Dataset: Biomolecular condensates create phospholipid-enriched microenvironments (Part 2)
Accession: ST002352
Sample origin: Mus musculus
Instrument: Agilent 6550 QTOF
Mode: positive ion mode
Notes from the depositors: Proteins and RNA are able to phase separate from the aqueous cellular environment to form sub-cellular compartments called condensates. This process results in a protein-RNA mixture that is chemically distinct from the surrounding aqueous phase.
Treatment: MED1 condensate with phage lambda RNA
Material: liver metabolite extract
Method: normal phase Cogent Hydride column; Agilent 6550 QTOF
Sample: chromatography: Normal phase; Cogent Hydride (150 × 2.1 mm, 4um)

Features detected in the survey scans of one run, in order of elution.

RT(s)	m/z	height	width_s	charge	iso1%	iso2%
50	373.3	1.1e4	20	-	-	-
51	281.2	2.3e4	18	-	-	-
51	343.2	2.0e4	30	-	-	-
51	428.4	1.8e4	5	-	-	-
51	444.4	1.6e4	29	-	-	-
51	454.4	1.3e4	15	-	-	-
51	203.1	1.2e4	32	-	-	-
51	221.1	1.0e4	5	-	-	-
52	335.0	3.5e4	10	-	-	-
53	703.2	1.6e4	8	-	-	-
54	367.3	3.2e4	35	-	-	-
54	675.2	2.7e4	10	-	-	-
54	689.2	2.5e4	10	-	-	-
54	298.3	2.1e4	25	-	-	-
54	298.2	2.0e4	21	-	-	-
54	440.3	2.0e4	9	-	-	-
54	336.3	1.6e4	9	-	-	-
54	365.3	1.3e4	12	-	-	-
54	334.2	1.3e4	25	-	-	-
55	408.4	2.7e4	12	-	-	-
55	364.3	1.7e4	9	-	-	-
55	423.4	1.6e4	43	-	-	-
55	350.3	1.5e4	37	-	-	-
55	502.3	1.4e4	5	-	-	-
55	267.2	1.4e4	44	-	-	-
55	330.2	1.2e4	41	-	-	-
55	326.2	1.1e4	42	-	-	-
55	347.2	1.0e4	25	-	-	-
56	247.1	3.6e4	21	-	-	-
56	381.3	3.1e4	43	1	35	-
56	380.3	2.5e4	10	-	-	-
56	395.3	2.3e4	28	-	-	-
56	399.3	2.2e4	25	-	-	-
56	632.2	2.1e4	10	-	-	-
56	460.3	1.9e4	11	-	-	-
56	466.4	1.8e4	7	-	-	-
56	467.4	1.7e4	27	-	-	-
56	302.2	1.6e4	30	-	-	-
56	458.4	1.5e4	44	-	-	-
56	456.4	1.4e4	44	-	-	-
56	467.4	1.4e4	38	-	-	-
56	422.4	1.3e4	6	-	-	-
56	474.3	1.3e4	5	-	-	-
56	349.2	1.2e4	8	-	-	-
57	383.3	3.3e4	44	-	-	-
57	386.3	3.1e4	6	1	31	-
57	510.4	2.6e4	7	-	-	-
57	488.3	2.3e4	5	-	-	-
57	372.2	1.8e4	43	-	-	-
57	237.2	1.7e4	44	-	-	-
57	695.4	1.6e4	9	-	-	-
57	207.1	1.4e4	34	-	-	-
57	441.4	1.3e4	12	-	-	-
57	373.3	1.3e4	15	-	-	-
57	481.5	1.3e4	20	-	-	-
57	221.1	1.1e4	6	-	-	-
58	482.4	3.7e4	13	1	44	-
58	369.3	3.6e4	44	-	-	-
58	302.2	3.2e4	29	-	-	-
58	270.2	2.5e4	23	-	-	-
58	312.3	1.9e4	42	-	-	-
58	286.2	1.7e4	35	-	-	-
58	469.4	1.6e4	11	-	-	-
58	348.2	1.4e4	25	-	-	-
58	165.1	1.3e4	41	-	-	-
58	437.4	1.2e4	44	-	-	-
58	331.2	1.2e4	26	-	-	-
58	249.2	1.0e4	44	-	-	-
59	526.4	3.7e4	9	-	-	-
59	388.3	3.6e4	9	-	-	-
59	97.1	3.0e4	42	-	-	-
59	411.4	2.7e4	42	-	-	-
59	554.5	2.6e4	4	-	-	-
59	439.4	2.2e4	42	-	-	-
59	265.2	2.1e4	14	-	-	-
59	279.2	2.0e4	39	-	-	-
59	309.3	1.9e4	41	-	-	-
59	323.3	1.7e4	22	-	-	-
59	442.4	1.6e4	33	-	-	-
59	277.2	1.5e4	28	-	-	-
59	223.1	1.2e4	44	-	-	-
59	375.3	1.1e4	24	-	-	-
59	265.1	1.1e4	27	-	-	-
59	359.3	1.1e4	13	-	-	-
59	365.3	1.0e4	17	-	-	-
59	403.3	9.9e3	41	-	-	-
59	352.2	9.7e3	12	-	-	-
59	524.5	9.4e3	20	-	-	-
59	393.4	8.8e3	13	-	-	-
60	584.5	3.6e4	5	-	-	-
60	225.2	3.5e4	20	-	-	-
60	386.3	3.4e4	8	-	-	-
60	353.3	3.2e4	15	-	-	-
60	565.3	3.2e4	5	-	-	-
60	556.4	3.2e4	5	-	-	-
60	570.5	3.0e4	7	-	-	-
60	251.2	2.6e4	23	-	-	-
60	377.2	2.5e4	6	-	-	-
60	139.1	2.1e4	42	-	-	-
60	411.3	2.0e4	44	-	-	-
60	357.3	1.9e4	45	-	-	-
60	903.4	1.6e4	9	-	-	-
60	354.3	1.3e4	50	-	-	-
60	331.3	1.2e4	20	-	-	-
60	455.4	1.2e4	42	-	-	-
60	147.1	1.0e4	42	-	-	-
60	319.2	9.7e3	21	-	-	-
60	161.1	8.8e3	8	-	-	-
60	451.4	8.7e3	25	-	-	-
61	399.3	2.3e4	8	-	-	-
61	600.5	2.1e4	4	-	-	-
61	614.5	2.1e4	9	-	-	-
61	413.4	2.1e4	17	-	-	-
61	361.3	1.8e4	29	-	-	-
61	386.3	1.4e4	35	-	-	-
61	454.4	1.4e4	16	-	-	-
61	379.2	1.2e4	15	-	-	-
61	221.1	1.1e4	8	-	-	-
61	418.3	1.1e4	31	-	-	-
61	451.4	1.1e4	33	-	-	-
61	303.2	1.0e4	39	-	-	-
61	523.5	9.5e3	35	-	-	-
61	379.3	9.0e3	22	-	-	-
62	169.1	2.8e4	42	-	-	-
62	433.2	1.6e4	41	-	-	-
62	100.1	1.5e4	43	-	-	-
62	173.1	9.8e3	43	-	-	-
62	212.1	9.4e3	25	-	-	-
63	416.2	3.1e4	42	-	-	-
63	428.4	2.1e4	25	-	-	-
63	155.1	1.9e4	22	-	-	-
63	231.2	1.2e4	23	-	-	-
63	114.1	1.2e4	41	-	-	-
63	201.2	1.1e4	26	-	-	-
64	385.3	2.8e4	32	-	-	-
64	251.2	2.7e4	10	-	-	-
64	639.1	1.1e4	6	-	-	-
65	351.2	2.6e4	44	-	-	-
65	901.2	2.3e4	13	1	36	-
65	515.3	1.0e4	4	-	-	-
65	650.1	1.0e4	11	-	-	-
66	373.3	1.1e4	20	-	-	-
66	155.1	1.1e4	43	-	-	-
66	401.3	9.4e3	23	-	-	-
66	183.2	8.1e3	8	-	-	-
67	315.2	2.8e4	42	-	-	-
67	531.3	2.7e4	8	-	-	-
67	482.4	2.2e4	38	-	-	-
67	241.1	2.2e4	43	-	-	-
67	348.2	1.6e4	13	-	-	-
67	166.1	1.5e4	43	-	-	-
67	186.1	1.2e4	11	-	-	-
67	496.4	1.2e4	32	-	-	-
68	304.2	2.3e4	26	-	-	-
68	274.2	1.5e4	41	-	-	-
68	135.1	1.2e4	18	-	-	-
68	115.1	1.2e4	38	-	-	-
68	418.3	1.1e4	14	-	-	-
68	676.1	8.2e3	8	-	-	-
69	318.2	3.7e4	41	1	27	-
69	386.3	3.5e4	15	-	-	-
69	111.0	3.1e4	42	-	-	-
69	272.2	1.9e4	43	-	-	-
69	218.1	1.8e4	43	-	-	-
69	221.1	1.4e4	6	-	-	-
69	91.1	1.1e4	17	-	-	-
69	127.1	1.1e4	42	-	-	-
69	109.1	1.1e4	43	-	-	-
69	238.1	1.0e4	12	-	-	-
70	237.2	3.1e4	42	-	-	-
70	367.3	2.8e4	15	-	-	-
70	153.1	2.1e4	43	-	-	-
70	183.1	2.0e4	43	-	-	-
70	311.2	1.9e4	42	-	-	-
70	412.4	1.8e4	44	-	-	-
70	441.4	1.5e4	12	-	-	-
70	169.1	1.5e4	44	-	-	-
70	288.2	1.4e4	44	-	-	-
70	354.3	1.2e4	41	-	-	-
70	306.2	1.1e4	19	-	-	-
70	107.1	1.0e4	38	-	-	-
70	207.2	1.0e4	13	-	-	-
70	186.1	1.0e4	12	-	-	-
70	277.2	9.6e3	6	-	-	-
70	261.1	9.3e3	14	-	-	-
70	244.2	9.0e3	15	-	-	-
70	428.4	8.7e3	13	-	-	-
70	254.2	8.6e3	10	-	-	-
71	202.1	3.0e4	13	-	-	-
71	213.1	2.5e4	42	-	-	-
71	284.2	1.8e4	43	-	-	-
71	228.2	1.6e4	42	-	-	-
71	141.1	1.6e4	43	-	-	-
71	275.2	1.5e4	40	-	-	-
71	383.0	1.4e4	14	-	-	-
71	136.1	1.2e4	17	-	-	-
71	188.1	1.2e4	16	-	-	-
71	177.1	1.1e4	37	-	-	-
71	149.1	1.1e4	41	-	-	-
71	231.2	1.1e4	5	-	-	-
